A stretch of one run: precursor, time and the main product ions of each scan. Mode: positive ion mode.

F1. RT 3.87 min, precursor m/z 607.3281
{607.3322, 100} | {89.0591, 14} | {604.3942, 11} | {216.1291, 7} |
{217.1335, 6} | {476.2896, 5} | {603.8267, 5} | {131.0667, 4} |
{133.0831, 4} | {566.1997, 4} | {146.0927, 4} | {468.0511, 4} |
{177.1213, 4} | {253.0780, 4} | {584.9783, 4} | {357.2292, 4} |
{604.2906, 4} | {218.1356, 4}

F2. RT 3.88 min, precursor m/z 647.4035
{215.1277, 100} | {647.4052, 38} | {259.1507, 33} | {303.1823, 26} |
{133.0843, 14} | {89.0588, 14} | {611.3591, 13} | {347.2061, 11} |
{216.1284, 10} | {644.0187, 10} | {285.1657, 9} | {479.2869, 9} |
{179.1120, 8} | {612.3646, 8} | {197.1141, 6} | {379.0239, 6} |
{177.1104, 5} | {629.3741, 5}

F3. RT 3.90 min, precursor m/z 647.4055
{215.1279, 100} | {647.4034, 46} | {629.3680, 27} | {259.1525, 19} |
{216.1307, 18} | {611.3669, 15} | {89.0596, 14} | {347.2066, 13} |
{303.1769, 11} | {241.1464, 10} | {630.3836, 6} | {435.2278, 6} |
{125.0979, 6} | {643.7935, 6} | {631.3577, 5} | {198.1153, 5} |
{643.9996, 5} | {631.4028, 5}

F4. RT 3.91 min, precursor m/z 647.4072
{215.1266, 100} | {647.4053, 31} | {133.0850, 22} | {197.1119, 13} |
{303.1790, 12} | {259.1518, 12} | {89.0578, 11} | {611.3644, 11} |
{629.3636, 11} | {465.1909, 10} | {177.1085, 10} | {147.0411, 9} |
{166.0761, 9} | {440.1656, 9} | {241.1436, 9} | {265.1577, 9} |
{381.0277, 9} | {636.0103, 8}

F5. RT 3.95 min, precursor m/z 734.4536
{215.1260, 100} | {734.4575, 85} | {259.1554, 14} | {216.1292, 13} |
{303.1828, 11} | {125.0949, 7} | {133.0866, 7} | {177.1099, 7} |
{197.0963, 6} | {699.4175, 6} | {728.3768, 6} | {119.0873, 6} |
{717.4453, 6} | {667.3715, 6} | {217.1523, 5} | {184.1868, 5} |
{534.7211, 5} | {92.8578, 5}

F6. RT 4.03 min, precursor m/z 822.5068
{215.1254, 100} | {822.5131, 71} | {89.0613, 17} | {133.0917, 13} |
{97.0637, 12} | {819.0121, 11} | {287.9393, 11} | {217.1291, 10} |
{277.0947, 10} | {813.6947, 10} | {180.1169, 10} | {106.0719, 9} |
{191.0910, 9} | {123.0785, 9} | {178.1195, 9} | {181.1235, 9} |
{409.1300, 8} | {81.0318, 8}

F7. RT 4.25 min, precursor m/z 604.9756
{89.0590, 100} | {177.1114, 81} | {133.0850, 70} | {80.0542, 50} |
{124.0808, 44} | {221.1406, 43} | {134.0895, 37} | {155.0966, 35} |
{117.0895, 29} | {168.1094, 24} | {146.0888, 23} | {199.1172, 20} |
{295.6852, 19} | {87.0469, 19} | {314.8741, 17} | {265.1642, 15} |
{166.0874, 15} | {278.1672, 14}

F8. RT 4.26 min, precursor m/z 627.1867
{133.0844, 100} | {177.1121, 89} | {624.0405, 66} | {89.0577, 50} |
{146.0948, 41} | {102.0685, 38} | {199.1266, 28} | {155.0965, 17} |
{625.0341, 17} | {124.0788, 17} | {144.0790, 16} | {232.1281, 16} |
{190.1158, 16} | {168.1033, 16} | {188.1008, 14} | {175.0968, 14} |
{87.0431, 12} | {298.1696, 12}

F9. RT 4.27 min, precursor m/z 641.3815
{89.0594, 100} | {177.1103, 69} | {133.0847, 57} | {221.1385, 39} |
{124.0806, 33} | {155.0984, 31} | {87.0427, 26} | {117.0895, 21} |
{102.0668, 20} | {131.0698, 15} | {164.1025, 12} | {144.0765, 11} |
{232.1276, 11} | {243.1511, 11} | {166.0857, 11} | {88.9311, 10} |
{328.6911, 10} | {107.0665, 9}

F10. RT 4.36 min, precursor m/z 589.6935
{133.0853, 100} | {89.0597, 85} | {124.0804, 71} | {146.0922, 54} |
{199.1232, 32} | {177.1109, 30} | {87.0425, 19} | {155.0979, 15} |
{80.0549, 14} | {144.0749, 12} | {164.0853, 12} | {221.1379, 11} |
{271.1436, 11} | {393.2242, 11} | {530.3447, 11} | {329.9543, 11} |
{287.1848, 10} | {224.8954, 10}

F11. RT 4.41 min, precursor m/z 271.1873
{271.1887, 100} | {213.1945, 11} | {201.0090, 9} | {246.0070, 9} |
{248.8841, 8} | {264.9579, 8} | {185.0412, 8} | {250.0515, 7}

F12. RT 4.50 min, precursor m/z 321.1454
{321.1453, 100} | {202.0796, 12} | {121.0989, 11} | {92.0508, 9} |
{271.1093, 8} | {164.9147, 8} | {268.9434, 8} | {241.1884, 7} |
{166.0766, 6} | {169.0681, 6} | {291.9659, 6} | {122.9522, 6} |
{268.8783, 6} | {271.9516, 6} | {281.0697, 5} | {319.2865, 5}

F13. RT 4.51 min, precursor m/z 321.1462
{321.1464, 100} | {241.1841, 14} | {255.1202, 9} | {273.1970, 8} |
{105.0344, 7} | {166.1319, 7} | {108.0775, 6} | {167.0831, 5} |
{225.1567, 5} | {234.9978, 5} | {144.0882, 5} | {260.0116, 5} |
{292.0869, 5} | {309.1245, 5} | {140.9583, 4} | {285.1604, 4} |
{289.1588, 4} | {302.9206, 4}

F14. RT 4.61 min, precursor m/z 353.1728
{353.1676, 100} | {89.0578, 12} | {246.9877, 12} | {351.1743, 11} |
{279.2460, 10} | {180.8801, 9} | {95.0168, 8} | {333.2058, 8} |
{82.9427, 8} | {172.8616, 8} | {183.1142, 8} | {296.9152, 8} |
{228.1632, 8} | {350.8723, 8} | {297.1382, 7} | {351.1122, 7} |
{299.1501, 6} | {257.2150, 6}

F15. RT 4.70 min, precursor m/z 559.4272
{117.0913, 100} | {291.2131, 71} | {541.3927, 65} | {175.1304, 61} |
{559.4331, 54} | {133.0853, 54} | {155.0981, 46} | {557.3019, 38} |
{233.1672, 32} | {542.4030, 28} | {540.3235, 25} | {371.2281, 22} |
{115.0743, 22} | {512.6928, 22} | {188.1017, 21} | {316.1844, 21} |
{405.2838, 20} | {410.3623, 20}

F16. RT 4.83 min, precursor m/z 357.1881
{355.2465, 100} | {253.2017, 33} | {135.0801, 26} | {335.1215, 26} |
{101.0019, 25} | {219.1158, 25} | {129.0629, 24} | {167.0497, 24} |
{182.0211, 24} | {275.2017, 24} | {98.9899, 23} | {123.1145, 23} |
{153.0741, 23} | {84.9604, 22} | {213.1622, 21} | {282.9699, 21} |
{281.1742, 21} | {247.2061, 18}

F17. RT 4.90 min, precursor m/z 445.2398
{445.2393, 100} | {429.3004, 14} | {209.0472, 5} | {404.0571, 5} |
{412.3001, 5} | {381.0824, 5} | {86.0979, 4} | {146.1071, 4} |
{293.2194, 4} | {166.0741, 4} | {239.1496, 4} | {275.1125, 4} |
{235.1444, 4} | {425.3428, 4} | {249.1845, 4} | {403.0555, 4} |
{215.1385, 3} | {425.3125, 3}

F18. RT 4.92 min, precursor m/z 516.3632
{171.1372, 100} | {514.3596, 21} | {497.3317, 17} | {172.1409, 11} |
{133.0849, 5} | {89.0588, 4} | {498.3356, 4} | {177.1105, 2} |
{303.2149, 1} | {215.1641, 1}

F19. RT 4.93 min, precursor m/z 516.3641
{171.1373, 100} | {514.3583, 26} | {497.3327, 18} | {172.1403, 13} |
{133.0857, 6} | {89.0592, 4} | {498.3327, 4} | {516.3613, 2} |
{177.1111, 2} | {303.2164, 1} | {221.1398, 1}

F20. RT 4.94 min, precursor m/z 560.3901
{171.1372, 100} | {558.3846, 52} | {541.3580, 24} | {172.1403, 11} |
{542.3607, 7} | {133.0854, 5} | {560.3890, 3} | {89.0593, 3} |
{177.1118, 3} | {303.2159, 2} | {221.1348, 1}

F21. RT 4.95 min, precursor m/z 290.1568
{290.1564, 100} | {251.0779, 14} | {207.0547, 14} | {145.0172, 13} |
{277.0867, 11} | {171.1369, 10} | {233.0768, 10} | {161.0677, 8} |
{181.0374, 8} | {259.1513, 7} | {227.1032, 6} | {172.1427, 6} |
{174.0741, 6} | {141.0909, 6} | {208.0576, 5} | {84.9512, 5} |
{189.0405, 5} | {220.9340, 5}

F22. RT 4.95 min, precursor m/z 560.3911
{171.1372, 100} | {558.3845, 56} | {541.3573, 27} | {172.1414, 10} |
{542.3626, 7} | {133.0853, 5} | {89.0592, 5} | {177.1108, 3} |
{560.3918, 3} | {543.3639, 2} | {303.2180, 1} | {221.1355, 1}

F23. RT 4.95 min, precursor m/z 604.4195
{171.1374, 100} | {602.4116, 46} | {585.3846, 18} | {172.1402, 10} |
{133.0855, 6} | {586.3861, 4} | {89.0594, 4} | {604.4203, 2} |
{177.1129, 2} | {303.2145, 1} | {587.3971, 1}

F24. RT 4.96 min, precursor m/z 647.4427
{171.1375, 100} | {647.4430, 19} | {172.1413, 13} | {629.4104, 12} |
{133.0837, 7} | {89.0578, 7} | {630.4181, 4} | {177.1144, 2} |
{507.2744, 1} | {303.2149, 1} | {134.0861, 1} | {215.1615, 1}

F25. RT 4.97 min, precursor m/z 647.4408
{171.1372, 100} | {647.4401, 27} | {629.4106, 18} | {172.1411, 13} |
{630.4119, 7} | {133.0858, 7} | {89.0589, 7} | {177.1099, 3} |
{303.2160, 1} | {631.4102, 1} | {87.0429, 1}

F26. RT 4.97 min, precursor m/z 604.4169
{171.1369, 100} | {602.4104, 45} | {585.3852, 15} | {172.1408, 11} |
{89.0595, 6} | {133.0855, 5} | {586.3889, 4} | {604.4130, 3} |
{177.1104, 2}

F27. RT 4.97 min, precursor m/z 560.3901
{171.1376, 100} | {558.3846, 36} | {541.3570, 17} | {172.1411, 12} |
{89.0592, 5} | {133.0859, 4} | {177.1104, 4} | {542.3610, 3} |
{560.3983, 3} | {215.1664, 1} | {127.1121, 1}

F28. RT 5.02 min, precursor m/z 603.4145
{171.1376, 100} | {172.1398, 17} | {585.3870, 14} | {603.4140, 11} |
{133.0851, 8} | {89.0593, 6} | {586.3848, 3} | {127.1123, 3} |
{173.1427, 2} | {303.2160, 2} | {178.1171, 2} | {463.2449, 2} |
{107.9989, 2} | {348.2482, 2} | {541.3476, 2} | {601.3286, 1} |
{239.1488, 1} | {190.0718, 1}

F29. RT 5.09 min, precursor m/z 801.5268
{411.2497, 100} | {412.2542, 26} | {413.2630, 19} | {799.5135, 7} |
{414.2693, 4} | {801.5242, 3} | {429.2611, 2} | {391.2797, 2}

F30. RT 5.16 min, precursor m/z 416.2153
{119.0850, 100} | {135.0798, 11} | {120.0899, 10} | {107.0869, 4} |
{416.2202, 3} | {129.0542, 3} | {161.1328, 2} | {281.1402, 2} |
{391.1532, 2} | {136.0793, 2} | {85.0284, 1} | {91.0528, 1} |
{133.0648, 1} | {221.1523, 1} | {133.0879, 1}

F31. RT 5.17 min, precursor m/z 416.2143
{119.0848, 100} | {135.0795, 15} | {120.0880, 12} | {107.0867, 5} |
{129.0546, 5} | {391.1520, 2} | {161.1302, 2} | {147.0677, 2} |
{291.2636, 2} | {91.0536, 2} | {416.2144, 2} | {373.1305, 1} |
{143.0775, 1} | {83.0512, 1} | {180.9419, 1} | {127.0384, 1} |
{278.0034, 1} | {79.0558, 1}

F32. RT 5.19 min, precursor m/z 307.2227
{307.2225, 100} | {98.9816, 16} | {145.0983, 10} | {131.0862, 9} |
{239.0375, 8} | {171.1152, 7} | {195.0464, 7} | {238.9724, 7} |
{272.1911, 7} | {202.0261, 6} | {231.0799, 6} | {124.9968, 6} |
{284.9992, 6} | {119.0869, 6} | {305.1542, 6} | {246.2078, 5} |
{133.0650, 5} | {291.1921, 5}

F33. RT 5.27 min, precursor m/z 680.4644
{680.4625, 100} | {357.1531, 11} | {335.1689, 10} | {257.2005, 8} |
{161.1217, 8} | {677.4056, 6} | {381.2119, 6} | {387.1437, 6} |
{638.3104, 6} | {367.2667, 6} | {358.3730, 6} | {573.2753, 6} |
{118.0926, 6} | {177.1134, 5} | {295.0312, 5} | {607.1173, 5} |
{536.1887, 5} | {539.2930, 5}

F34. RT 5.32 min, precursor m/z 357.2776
{357.2750, 100} | {109.0988, 14} | {135.1138, 13} | {339.2778, 13} |
{149.1255, 12} | {133.0995, 12} | {105.0691, 11} | {107.0841, 10} |
{147.1188, 10} | {221.1475, 9} | {215.1790, 8} | {331.8911, 8} |
{333.2014, 7} | {301.2296, 7} | {83.0476, 7} | {151.1492, 7} |
{297.2579, 7} | {229.1888, 7}

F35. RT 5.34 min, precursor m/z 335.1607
{335.1638, 100} | {219.2072, 14} | {333.1740, 12} | {95.0777, 11} |
{227.1987, 11} | {232.2038, 10} | {273.1481, 10} | {280.2281, 10} |
{306.8780, 10} | {100.0760, 9} | {333.3050, 8} | {209.9429, 7} |
{318.2785, 7}

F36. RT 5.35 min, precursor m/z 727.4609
{415.2813, 100} | {433.2953, 32} | {413.2642, 29} | {336.2872, 29} |
{357.2843, 27} | {416.2797, 24} | {323.2522, 21} | {725.3377, 20} |
{411.3287, 17} | {309.1211, 17} | {724.3246, 17} | {414.2614, 16} |
{133.0911, 16} | {667.3304, 15} | {205.1991, 14} | {335.2191, 14} |
{325.1166, 14} | {669.8521, 13}

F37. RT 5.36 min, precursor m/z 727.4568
{415.2802, 100} | {413.2666, 92} | {414.2799, 32} | {416.2876, 29} |
{433.2893, 20} | {323.2555, 19} | {336.2907, 15} | {434.2934, 13} |
{471.1721, 12} | {405.1634, 11} | {309.1929, 11} | {146.0973, 10} |
{226.1383, 10} | {88.0437, 10} | {693.4641, 9} | {703.3233, 9} |
{608.3214, 9} | {135.1167, 8}

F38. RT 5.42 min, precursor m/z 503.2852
{503.2832, 100} | {427.2337, 19} | {367.2084, 15} | {477.1564, 14} |
{486.3706, 11} | {212.0845, 10} | {499.1795, 10} | {135.0751, 10} |
{247.1637, 10} | {344.1119, 10} | {131.0842, 9} | {369.2663, 9} |
{443.1431, 9} | {135.1171, 8} | {201.0584, 8} | {192.1573, 7} |
{205.1551, 7} | {114.9536, 7}

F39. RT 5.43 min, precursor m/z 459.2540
{81.0678, 100} | {436.2087, 90} | {412.1839, 82} | {88.0746, 77} |
{434.1136, 77} | {435.2211, 77} | {456.2670, 77} | {156.0977, 74} |
{457.2703, 74} | {129.0700, 72} | {420.2195, 72} | {423.1637, 72} |
{149.0969, 64} | {357.1446, 62} | {389.1807, 62} | {396.7845, 62} |
{339.2588, 59} | {413.3517, 59}

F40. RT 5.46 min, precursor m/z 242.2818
{242.2797, 100} | {117.0691, 8} | {209.1563, 8} | {123.1186, 7} |
{205.1566, 6} | {108.0897, 5} | {126.0923, 5}

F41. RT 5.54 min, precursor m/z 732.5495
{732.5521, 100} | {715.5231, 29} | {117.0892, 26} | {277.1789, 15} |
{339.7047, 15} | {293.2334, 14} | {118.0916, 13} | {97.0980, 13} |
{729.3318, 13} | {401.1700, 12} | {316.2125, 12} | {617.3531, 12} |
{620.5238, 12} | {657.3090, 12} | {515.7697, 11} | {690.6063, 11} |
{185.1006, 11} | {324.2647, 11}

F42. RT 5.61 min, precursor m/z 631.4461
{199.1686, 100} | {631.4462, 23} | {613.4153, 17} | {200.1719, 13} |
{89.0589, 6} | {614.4188, 6} | {133.0854, 5} | {177.1103, 3} |
{331.2440, 1} | {615.4182, 1}

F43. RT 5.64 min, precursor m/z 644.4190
{199.1686, 100} | {644.4275, 66} | {200.1695, 15} | {627.3945, 10} |
{287.2058, 6} | {627.3561, 6} | {422.1859, 5} | {103.0447, 5} |
{148.1213, 5} | {171.1384, 5} | {433.2805, 5} | {610.1706, 4} |
{133.0846, 4} | {359.1759, 4} | {595.3637, 4} | {609.3802, 4} |
{144.0764, 4} | {517.2972, 4}

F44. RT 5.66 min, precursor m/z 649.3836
{649.3771, 100} | {227.2022, 11} | {339.2106, 11} | {323.1425, 10} |
{282.1917, 9} | {587.3115, 9} | {349.8730, 9} | {591.3706, 9} |
{199.1496, 8} | {307.9819, 8} | {324.2142, 7} | {81.0671, 7} |
{160.1234, 7} | {347.2422, 7} | {113.0564, 7} | {614.8418, 7} |
{209.1158, 7} | {517.3087, 7}

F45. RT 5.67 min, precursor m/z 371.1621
{371.1599, 100} | {364.2416, 13} | {233.1539, 13} | {195.1092, 11} |
{369.3642, 11} | {325.2504, 10} | {277.9828, 10} | {138.0543, 9} |
{122.1036, 9} | {199.1630, 9} | {231.1426, 9} | {352.2455, 9} |
{273.1583, 8} | {161.1344, 8} | {202.0732, 8} | {265.1078, 8} |
{267.9428, 7} | {338.0765, 7}

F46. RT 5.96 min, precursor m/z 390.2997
{390.3028, 100} | {147.1134, 14} | {151.1139, 14} | {256.2078, 14} |
{121.0965, 13} | {261.2008, 13} | {368.1806, 13} | {228.2120, 11} |
{133.0685, 10} | {161.1384, 9} | {231.1986, 9} | {337.2639, 9} |
{372.2887, 9} | {95.0854, 9} | {257.1549, 8} | {194.2399, 8} |
{298.9915, 8} | {209.1502, 8}

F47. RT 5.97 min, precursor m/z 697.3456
{697.3433, 100} | {695.3532, 51} | {637.3209, 27} | {515.2938, 22} |
{693.4262, 20} | {457.2668, 19} | {635.3397, 18} | {694.3411, 17} |
{396.2588, 16} | {90.0643, 14} | {145.1087, 13} | {358.2479, 12} |
{369.1876, 12} | {131.0661, 11} | {184.0880, 10} | {428.2834, 10} |
{676.3929, 10} | {102.0644, 10}

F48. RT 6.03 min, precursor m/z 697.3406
{695.3629, 100} | {697.3453, 89} | {637.3105, 42} | {133.0795, 24} |
{577.2998, 21} | {517.2728, 19} | {199.1480, 19} | {694.4474, 19} |
{171.1322, 15} | {199.0972, 13} | {635.3308, 12} | {615.3610, 12} |
{482.7414, 11} | {370.7373, 11} | {133.1055, 10} | {400.2546, 10} |
{470.3827, 10} | {606.8428, 10}

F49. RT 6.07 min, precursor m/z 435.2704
{347.1801, 100} | {435.2671, 96} | {306.1793, 32} | {195.0630, 30} |
{182.0523, 24} | {418.2652, 21} | {433.3269, 18} | {98.9829, 18} |
{348.1854, 16} | {307.1512, 15} | {199.1702, 14} | {114.0895, 14} |
{310.2704, 12} | {143.1017, 12} | {417.2580, 11} | {160.0961, 11} |
{305.1772, 11} | {139.0506, 10}

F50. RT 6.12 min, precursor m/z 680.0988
{133.0836, 100} | {89.0598, 62} | {678.4439, 43} | {680.0965, 40} |
{674.7575, 34} | {124.0808, 22} | {677.4045, 22} | {672.7622, 21} |
{243.1508, 21} | {291.2335, 20} | {85.0995, 20} | {166.0901, 19} |
{177.1108, 19} | {155.1007, 15} | {676.0796, 15} | {247.2039, 14} |
{186.0853, 14} | {154.9808, 12}

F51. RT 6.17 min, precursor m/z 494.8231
{227.1996, 100} | {89.0588, 13} | {228.2050, 13} | {183.1749, 5} |
{486.3156, 4} | {177.1103, 4} | {221.1370, 4} | {395.2346, 4} |
{133.0830, 3} | {188.0996, 3} | {359.2805, 2} | {484.3330, 2} |
{144.0747, 2} | {279.0887, 2} | {109.0980, 2} | {378.2421, 2} |
{254.1377, 2} | {134.0917, 2}

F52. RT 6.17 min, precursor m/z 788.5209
{227.1998, 100} | {228.2031, 18} | {788.5222, 15} | {133.0855, 15} |
{89.0595, 14} | {177.1122, 8} | {247.2032, 7} | {87.0442, 5} |
{773.5314, 3} | {784.3762, 3} | {291.2315, 3} | {117.0907, 2} |
{780.4970, 2} | {780.0051, 2} | {221.1414, 2} | {495.2591, 2} |
{175.0986, 2} | {90.0653, 2}

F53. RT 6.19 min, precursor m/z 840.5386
{840.5391, 100} | {227.1982, 11} | {836.5839, 9} | {228.2026, 7} |
{837.5911, 3} | {838.0002, 2} | {837.5331, 2} | {837.4975, 2} |
{89.0596, 2} | {639.3522, 2} | {229.2113, 2}

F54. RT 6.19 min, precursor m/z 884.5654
{884.5638, 100} | {227.1986, 13} | {228.2054, 9} | {880.6154, 5} |
{881.6103, 5} | {229.2055, 4} | {133.0838, 3} | {881.5373, 3} |
{881.4285, 2} | {683.3782, 2} | {882.0317, 1} | {882.4401, 1} |
{89.0590, 1} | {177.1118, 1} | {171.1416, 1}

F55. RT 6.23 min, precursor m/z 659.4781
{227.1999, 100} | {659.4785, 23} | {228.2029, 14} | {641.4470, 14} |
{133.0851, 6} | {89.0595, 5} | {642.4501, 5} | {177.1105, 3} |
{229.2056, 2} | {643.4495, 1}

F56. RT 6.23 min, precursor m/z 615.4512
{227.2000, 100} | {228.2035, 14} | {615.4512, 13} | {597.4208, 12} |
{133.0853, 5} | {89.0595, 5} | {598.4251, 4} | {177.1124, 2} |
{229.2066, 1}

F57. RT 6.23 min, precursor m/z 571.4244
{227.2002, 100} | {228.2034, 17} | {553.3942, 16} | {571.4250, 10} |
{554.3965, 5} | {89.0596, 4} | {133.0850, 4} | {177.1095, 2} |
{229.2079, 1}

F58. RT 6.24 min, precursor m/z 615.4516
{227.2001, 100} | {615.4514, 18} | {597.4213, 17} | {228.2033, 15} |
{598.4246, 5} | {133.0853, 5} | {89.0594, 4} | {177.1113, 2} |
{229.2072, 1} | {599.4294, 1} | {359.2773, 1}

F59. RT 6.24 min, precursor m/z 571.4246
{227.2000, 100} | {228.2031, 15} | {553.3954, 13} | {571.4246, 9} |
{554.3987, 4} | {89.0595, 3} | {133.0850, 3} | {229.2060, 2} |
{177.1113, 1} | {555.4000, 1}

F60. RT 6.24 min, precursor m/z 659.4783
{227.2001, 100} | {659.4781, 16} | {228.2032, 15} | {641.4476, 10} |
{133.0852, 6} | {89.0591, 5} | {642.4510, 4} | {177.1113, 2} |
{229.2062, 1}

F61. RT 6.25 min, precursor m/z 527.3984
{227.2003, 100} | {509.3682, 14} | {228.2040, 14} | {510.3700, 4} |
{527.3971, 4} | {133.0854, 3} | {89.0597, 2} | {177.1108, 2} |
{229.2067, 2} | {511.3709, 1}

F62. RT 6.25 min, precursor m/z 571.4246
{227.2000, 100} | {553.3946, 20} | {228.2034, 15} | {571.4244, 12} |
{554.3973, 7} | {133.0854, 4} | {89.0597, 3} | {177.1115, 2} |
{229.2059, 1} | {555.3994, 1} | {359.2798, 1}

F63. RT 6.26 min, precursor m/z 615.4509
{227.2000, 100} | {228.2032, 15} | {615.4505, 13} | {597.4208, 11} |
{133.0850, 5} | {89.0596, 5} | {598.4238, 4} | {177.1110, 2} |
{229.2055, 1}

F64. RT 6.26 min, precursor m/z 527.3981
{227.2001, 100} | {228.2034, 15} | {509.3683, 14} | {527.3988, 5} |
{510.3721, 4} | {133.0857, 3} | {89.0592, 2} | {229.2070, 2} |
{177.1109, 2}

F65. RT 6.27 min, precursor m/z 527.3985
{227.2000, 100} | {509.3674, 14} | {228.2035, 13} | {527.3975, 5} |
{510.3714, 5} | {133.0857, 3} | {89.0596, 2} | {177.1110, 1} |
{229.2066, 1}

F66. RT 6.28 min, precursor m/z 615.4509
{227.2000, 100} | {228.2034, 15} | {615.4512, 13} | {597.4207, 11} |
{133.0857, 5} | {89.0592, 4} | {598.4252, 3} | {177.1101, 2} |
{229.2053, 1}

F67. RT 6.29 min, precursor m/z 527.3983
{227.1999, 100} | {509.3674, 15} | {228.2029, 15} | {527.3978, 5} |
{510.3723, 5} | {89.0592, 3} | {133.0853, 3} | {229.2064, 1} |
{177.1106, 1} | {511.3710, 1}

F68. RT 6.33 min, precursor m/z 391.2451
{391.2461, 100} | {227.1989, 55} | {375.2887, 6} | {377.2884, 4} |
{331.2246, 3} | {161.1326, 2} | {199.1643, 2} | {301.0578, 2} |
{223.0661, 2} | {229.1948, 2} | {83.0142, 2} | {228.2030, 2} |
{139.1058, 2} | {135.1188, 2} | {196.9743, 2} | {124.1221, 1} |
{190.0131, 1} | {283.2357, 1}

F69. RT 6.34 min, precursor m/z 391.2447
{391.2447, 100} | {227.1990, 18} | {357.2799, 8} | {375.2886, 4} |
{331.2294, 3} | {339.2651, 3} | {377.2990, 2} | {389.2310, 2} |
{119.0861, 1} | {361.2451, 1} | {228.1995, 1} | {159.1141, 1} |
{207.1449, 1} | {358.2925, 1} | {95.0875, 1} | {201.1596, 1} |
{204.1477, 1} | {155.0081, 1}

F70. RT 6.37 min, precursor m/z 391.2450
{391.2451, 100} | {227.2001, 10} | {357.2824, 10} | {375.2912, 8} |
{389.2480, 4} | {147.1159, 3} | {161.1291, 3} | {103.0326, 1} |
{351.2475, 1} | {330.1178, 1} | {379.0030, 1} | {283.2122, 1} |
{121.0210, 1} | {228.2026, 1} | {309.2343, 1} | {340.2581, 1} |
{376.2946, 1} | {125.0164, 1}

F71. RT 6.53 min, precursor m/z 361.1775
{361.1740, 100} | {359.2491, 19} | {179.1847, 8} | {117.0636, 6} |
{83.0824, 6} | {116.0757, 6} | {163.0863, 6} | {191.0632, 5} |
{342.2660, 5} | {182.0721, 4} | {123.1098, 4} | {302.8664, 4} |
{208.1850, 4}

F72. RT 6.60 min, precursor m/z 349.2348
{349.2338, 100} | {125.0213, 11} | {331.2953, 9} | {149.1369, 8} |
{107.0708, 8} | {83.0810, 7} | {163.1312, 6} | {165.0893, 6} |
{331.2507, 6} | {149.0197, 5} | {241.2115, 5} | {277.2802, 5}

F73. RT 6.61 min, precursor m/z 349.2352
{349.2340, 100} | {347.2489, 8} | {337.2336, 7} | {119.0577, 6} |
{151.0912, 6} | {255.0179, 6} | {228.2088, 6} | {83.0809, 6} |
{173.1205, 5} | {297.9694, 5} | {176.1506, 4} | {295.0315, 4}

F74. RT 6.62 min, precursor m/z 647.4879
{321.2390, 100} | {349.2329, 75} | {322.2444, 34} | {645.4112, 24} |
{159.1050, 9} | {644.5118, 8} | {238.8428, 8} | {349.2867, 7} |
{187.1478, 7} | {351.2503, 7} | {185.1407, 7} | {389.2587, 6} |
{83.0087, 6} | {350.3228, 6} | {133.0838, 5} | {504.7943, 5} |
{637.3946, 5} | {142.0915, 5}

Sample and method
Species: Homo sapiens
MS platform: maXis impact HD
Study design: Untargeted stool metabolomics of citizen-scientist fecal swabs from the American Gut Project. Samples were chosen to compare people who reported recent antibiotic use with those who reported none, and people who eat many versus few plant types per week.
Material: stool (fecal swab)
Extract: 90% ethanol-water
Method: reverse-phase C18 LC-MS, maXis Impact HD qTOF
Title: American Gut Phase 1 - Metabolomics
Accession: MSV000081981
